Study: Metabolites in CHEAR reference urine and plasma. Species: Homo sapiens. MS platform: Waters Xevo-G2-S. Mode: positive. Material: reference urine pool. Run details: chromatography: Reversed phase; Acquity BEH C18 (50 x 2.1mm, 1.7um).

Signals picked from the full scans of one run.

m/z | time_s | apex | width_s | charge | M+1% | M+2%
118.066 | 426 | 2.7e5 | 7 | 1 | 3 | -
163.404 | 426 | 1.6e5 | 7 | - | - | -
707.281 | 426 | 1.4e5 | 7 | 1 | 48 | 5
118.205 | 426 | 9.8e4 | 6 | 1 | 0 | -
163.533 | 426 | 5.0e4 | 6 | - | - | -
123.045 | 426 | 3.6e4 | 7 | 1 | 4 | -
381.110 | 426 | 3.6e4 | 6 | 1 | 12 | 3
163.699 | 426 | 3.4e4 | 6 | - | - | -
105.034 | 426 | 2.7e4 | 7 | 1 | 3 | -
163.567 | 426 | 2.5e4 | 6 | - | - | -
707.622 | 426 | 2.1e4 | 6 | 1 | 33 | -
163.862 | 426 | 9.9e3 | 6 | - | - | -
381.360 | 426 | 2.2e3 | 5 | - | - | -
360.182 | 426 | 1.4e3 | 13 | - | - | -
709.337 | 426 | 8.5e2 | 7 | - | - | -
707.954 | 426 | 8.0e2 | 5 | - | - | -
399.251 | 429 | 1.3e4 | 3 | 1 | 5 | -
343.154 | 429 | 1.2e4 | 12 | 1 | 11 | -
679.253 | 429 | 5.4e3 | 22 | 1 | 30 | 5
341.353 | 429 | 2.6e3 | 7 | - | - | -
644.234 | 429 | 8.6e2 | 9 | - | - | -
335.126 | 430 | 3.7e3 | 5 | - | - | -
91.055 | 431 | 7.2e2 | 10 | - | - | -
353.081 | 432 | 1.1e3 | 11 | - | - | -
257.108 | 434 | 3.5e4 | 4 | 1 | 9 | -
219.061 | 434 | 7.9e2 | 7 | - | - | -
301.140 | 435 | 4.7e3 | 7 | - | - | -
301.155 | 435 | 1.5e3 | 5 | - | - | -
295.070 | 438 | 3.8e3 | 6 | - | - | -
651.222 | 438 | 1.7e3 | 6 | - | - | -
653.357 | 439 | 1.2e5 | 4 | 1 | 44 | 3
367.148 | 439 | 1.3e3 | 12 | - | - | -
680.264 | 441 | 1.1e3 | 11 | - | - | -
615.200 | 441 | 7.8e2 | 18 | - | - | -
615.182 | 442 | 1.4e3 | 8 | - | - | -
279.233 | 442 | 8.8e2 | 24 | - | - | -
303.232 | 444 | 2.0e3 | 6 | - | - | -
680.238 | 444 | 9.3e2 | 8 | - | - | -
303.242 | 445 | 1.2e3 | 5 | - | - | -
298.228 | 446 | 6.2e3 | 6 | 1 | 15 | -
309.090 | 446 | 2.0e3 | 26 | - | - | -
284.327 | 446 | 9.4e2 | 5 | - | - | -
473.285 | 448 | 2.2e3 | 8 | 1 | 19 | -
149.061 | 449 | 9.3e4 | 29 | 1 | 4 | -
305.250 | 449 | 4.7e3 | 7 | 1 | 14 | -
458.350 | 449 | 2.4e3 | 5 | - | - | -
546.402 | 449 | 2.0e3 | 7 | 1 | 30 | -
414.322 | 449 | 1.5e3 | 9 | - | - | -
590.430 | 449 | 1.2e3 | 7 | - | - | -
458.324 | 449 | 8.7e2 | 10 | - | - | -
337.300 | 449 | 7.9e2 | 10 | - | - | -
680.254 | 449 | 7.9e2 | 9 | - | - | -
337.575 | 450 | 1.0e4 | 22 | - | - | -
301.077 | 450 | 2.6e3 | 30 | - | - | -
279.523 | 450 | 1.6e3 | 25 | - | - | -
280.313 | 450 | 1.1e3 | 16 | - | - | -
353.080 | 451 | 1.6e3 | 16 | - | - | -
679.232 | 451 | 1.2e3 | 7 | - | - | -
160.088 | 451 | 1.1e3 | 36 | - | - | -
332.151 | 451 | 9.3e2 | 17 | - | - | -
343.156 | 452 | 3.7e3 | 8 | - | - | -
615.194 | 452 | 1.5e3 | 10 | 1 | 26 | 9
315.124 | 453 | 4.5e3 | 25 | - | - | -
295.074 | 455 | 1.0e3 | 9 | - | - | -
263.097 | 457 | 3.0e6 | 4 | - | - | -
263.307 | 457 | 1.7e6 | 4 | - | - | -
264.100 | 457 | 1.1e6 | 3 | - | - | -
263.514 | 457 | 1.0e6 | 4 | - | - | -
263.893 | 457 | 7.8e5 | 3 | - | - | -
264.308 | 457 | 7.7e5 | 4 | - | - | -
263.467 | 457 | 6.9e5 | 3 | - | - | -
263.678 | 457 | 6.0e5 | 3 | - | - | -
263.722 | 457 | 4.3e5 | 3 | - | - | -
265.107 | 457 | 2.6e5 | 4 | - | - | -
263.696 | 457 | 2.5e5 | 3 | - | - | -
183.037 | 457 | 1.1e5 | 5 | - | - | -
587.111 | 457 | 8.8e4 | 5 | 1 | 17 | 29
201.047 | 457 | 1.1e4 | 5 | - | - | -
587.421 | 457 | 9.4e3 | 4 | - | - | -
152.063 | 457 | 8.7e3 | 4 | 1 | 8 | -
372.098 | 457 | 7.6e3 | 4 | 1 | 6 | -
139.056 | 457 | 1.5e3 | 4 | - | - | -
415.098 | 457 | 7.9e2 | 8 | - | - | -
369.384 | 458 | 2.2e4 | 5 | 1 | 18 | -
590.136 | 458 | 1.5e3 | 9 | - | - | -
850.216 | 458 | 8.4e2 | 7 | - | - | -
588.161 | 458 | 8.3e2 | 7 | - | - | -
324.327 | 459 | 1.5e3 | 4 | - | - | -
369.630 | 459 | 9.7e2 | 4 | - | - | -
363.312 | 460 | 3.1e3 | 3 | - | - | -
319.288 | 460 | 1.6e3 | 4 | - | - | -
380.342 | 460 | 1.0e3 | 4 | - | - | -
849.217 | 460 | 9.5e2 | 9 | - | - | -
849.176 | 460 | 8.8e2 | 5 | - | - | -
367.142 | 462 | 1.1e3 | 16 | - | - | -
337.104 | 463 | 2.2e5 | 54 | 1 | 6 | -
337.340 | 463 | 7.7e4 | 50 | - | - | -
337.575 | 463 | 1.3e4 | 23 | - | - | -
651.230 | 463 | 1.5e3 | 8 | - | - | -
332.145 | 463 | 1.4e3 | 9 | 1 | 17 | -
